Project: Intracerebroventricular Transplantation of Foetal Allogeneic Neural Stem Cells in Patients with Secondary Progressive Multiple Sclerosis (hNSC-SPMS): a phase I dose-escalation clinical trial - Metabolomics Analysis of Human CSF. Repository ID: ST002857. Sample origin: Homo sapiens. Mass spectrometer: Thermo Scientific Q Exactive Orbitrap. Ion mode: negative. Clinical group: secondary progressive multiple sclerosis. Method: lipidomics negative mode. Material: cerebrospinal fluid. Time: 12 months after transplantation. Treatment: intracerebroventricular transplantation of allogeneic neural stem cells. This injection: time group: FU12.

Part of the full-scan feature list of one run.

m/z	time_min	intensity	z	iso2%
465.1094	2.88	8.2e6	1	6
593.1224	2.88	4.0e6	1	34
371.0660	2.88	3.9e6	1	21
815.1791	2.88	1.5e6	1	67
543.1210	2.88	1.2e6	1	29
317.0368	2.88	7.0e5	1	18
834.1904	2.88	5.4e5	1	25
833.1895	2.88	5.1e5	-	-
684.1741	2.88	4.1e5	-	-
1133.2232	2.88	3.8e5	1	102
685.1727	2.88	3.7e5	1	-
431.0863	2.88	2.9e5	-	-
460.8433	2.88	2.8e5	-	-
905.2294	2.88	2.8e5	1	95
501.0873	2.88	2.6e5	-	-
653.0885	2.88	2.3e5	-	-
269.2485	2.88	2.2e5	-	-
393.0705	2.88	1.9e5	-	-
504.1222	2.88	1.9e5	-	-
529.1033	2.88	1.3e5	-	-
521.1369	2.89	2.7e7	1	26
507.1212	2.89	3.9e6	1	27
497.0925	2.89	2.2e6	1	51
150.0079	2.89	1.4e6	-	-
525.1313	2.89	5.7e5	1	-
683.1730	2.89	5.7e5	-	-
431.1235	2.89	4.1e5	-	-
135.0471	2.89	4.0e5	-	-
359.0837	2.89	2.2e5	-	-
755.1319	2.89	1.7e5	1	-
597.1194	2.89	1.6e5	-	-
242.1758	2.89	1.2e5	-	-
737.0943	2.89	1.2e5	-	-
390.3125	2.89	1.2e5	-	-
313.0786	2.91	3.2e7	-	-
314.0779	2.91	6.5e6	-	-
299.0438	2.91	3.0e6	-	-
166.0432	2.91	9.2e5	1	9
151.0053	2.91	8.1e5	-	-
645.1303	2.91	5.4e5	1	39
655.1591	2.91	5.4e5	1	-
535.1344	2.91	4.4e5	-	-
315.0585	2.91	3.7e5	-	-
281.0158	2.91	2.0e5	-	-
461.3906	2.91	1.9e5	-	-
371.0479	2.91	1.9e5	-	-
159.9449	2.91	1.8e5	-	-
1073.2564	2.94	7.9e5	1	92
475.1313	2.95	3.4e5	1	-
997.2587	2.95	1.6e5	1	90
745.3878	2.96	1.9e5	1	40
283.2643	2.97	7.4e6	1	2
822.1665	2.97	1.4e5	1	46
365.2671	2.98	2.1e5	-	-
533.1553	2.98	1.7e5	1	-
659.0265	2.98	1.6e5	-	-
417.3223	2.99	5.2e6	1	5
685.1160	2.99	2.4e5	-	-
821.1168	2.99	2.3e5	-	-
641.5726	2.99	1.9e5	1	-
734.0648	2.99	1.1e5	-	-
581.1390	2.99	1.9e5	1	-
655.1232	3.00	4.7e5	1	32
595.1549	3.00	3.8e5	1	32
253.0752	3.00	2.7e5	-	-
403.3065	3.00	1.2e5	-	-
521.0827	3.02	7.4e7	1	33
445.0848	3.02	1.0e7	1	20
449.0435	3.02	5.6e6	1	23
611.1330	3.02	4.4e6	1	37
581.1041	3.02	3.5e6	1	31
525.0774	3.02	2.6e6	1	4
491.0904	3.02	2.6e6	1	25
647.1098	3.02	2.3e6	1	69
1223.2735	3.02	1.7e6	1	-
377.0038	3.02	1.6e6	1	20
674.1287	3.02	1.1e6	1	42
419.0509	3.02	9.6e5	1	15
509.0644	3.02	6.3e5	1	21
603.0862	3.02	6.0e5	1	31
304.9644	3.02	4.9e5	-	-
695.1657	3.02	3.7e5	1	39
347.0112	3.02	3.4e5	1	13
437.0251	3.02	1.9e5	1	-
823.1159	3.02	1.8e5	-	-
551.1110	3.02	1.7e5	1	-
519.8394	3.02	1.5e5	-	-
274.9718	3.02	1.3e5	-	-
539.0932	3.02	1.3e5	-	-
150.0080	3.05	1.1e6	-	-
729.1778	3.05	8.8e5	1	50
151.0053	3.05	7.0e5	-	-
719.1498	3.05	6.1e5	1	77
387.0975	3.05	5.9e5	-	-
209.0665	3.05	5.8e5	-	-
731.0667	3.05	5.5e5	1	49
743.1902	3.05	4.4e5	1	53
1283.2401	3.05	4.1e5	1	-
746.1691	3.05	2.5e5	-	-
822.1177	3.05	1.8e5	-	-
748.1673	3.05	1.5e5	1	-
403.0925	3.05	1.5e5	1	-
657.1416	3.05	1.2e5	-	-
671.0999	3.06	8.6e6	1	45
707.0768	3.06	1.2e6	1	75
581.0503	3.06	5.3e5	1	-
734.0956	3.06	5.2e5	1	41
1345.2079	3.06	1.6e5	1	-
1343.2059	3.06	1.2e5	1	-
491.9985	3.06	1.2e5	-	-
519.1036	3.08	5.2e5	1	-
597.1193	3.08	1.9e5	-	-
747.1699	3.08	1.4e5	-	-
669.1200	3.09	4.5e5	-	-
670.1207	3.09	3.2e5	-	-
223.3757	3.09	1.3e5	-	-
729.1422	3.12	1.6e5	1	47
686.1165	3.13	1.5e5	1	32
595.1016	3.13	2.8e6	1	38
505.0510	3.13	4.6e5	1	26
667.1419	3.13	1.9e5	1	-
535.0987	3.14	1.4e6	1	29
311.2958	3.14	1.5e5	-	-
833.1909	3.14	1.2e5	-	-
803.1972	3.14	4.6e5	-	-
793.1690	3.14	4.1e5	1	83
804.1973	3.14	4.1e5	1	41
820.1876	3.14	3.8e5	1	57
579.0705	3.16	1.5e5	1	-
337.3116	3.16	1.3e5	1	-
797.1267	3.17	1.4e5	1	83
803.1610	3.21	2.9e5	1	52
789.1458	3.21	1.3e5	1	61
654.0882	3.23	1.4e5	1	-
743.1401	3.24	5.6e6	1	58
806.1356	3.24	2.6e5	1	62
894.2062	3.24	1.7e5	1	64
867.1879	3.24	1.5e5	1	83
878.2164	3.24	1.5e5	1	46
877.2163	3.24	1.4e5	-	-
893.1572	3.24	6.2e5	1	66
803.1067	3.24	4.3e5	1	57
533.1559	3.25	3.7e5	1	29
779.1167	3.28	2.1e5	1	88
743.1912	3.29	7.4e5	1	47
729.1788	3.31	2.3e5	1	57
683.1731	3.31	7.2e5	1	46
187.0092	3.31	2.2e5	-	-
593.1228	3.33	8.1e6	1	40
719.1500	3.33	3.1e5	1	76
746.1693	3.33	2.7e5	1	56
833.1907	3.36	1.3e5	1	68
236.9922	3.40	1.8e5	-	-
818.5932	3.44	2.1e5	1	14
473.3855	3.44	2.0e5	-	-
533.4068	3.47	2.6e5	1	-
677.5507	3.76	1.3e5	1	43
701.5951	3.77	6.2e5	1	19
641.5732	3.78	1.8e5	1	16
715.6109	3.83	1.2e5	1	-
785.6713	3.86	1.4e5	1	26
389.3098	4.35	4.8e5	1	-
209.9487	4.40	1.2e6	1	15
182.9294	4.40	1.3e5	-	-
287.9947	4.41	1.9e5	-	-
411.1585	4.44	1.8e5	-	-
525.2499	4.48	1.9e5	1	-
477.2498	4.51	2.1e5	-	-
435.2028	4.56	7.4e5	1	-
217.0029	4.71	2.2e6	1	1
359.0153	4.71	2.1e5	1	14
202.9870	4.71	2.0e5	1	-
201.0251	4.72	2.8e6	1	15
187.0093	4.72	2.1e5	1	15
343.0377	4.72	1.6e5	1	28
236.9923	4.72	2.8e5	-	-
283.0291	4.73	1.7e5	1	18
234.9758	4.74	4.6e5	1	37
158.9746	4.76	3.5e5	1	3
521.0832	4.82	2.3e5	1	31
389.2913	4.82	1.6e5	1	-
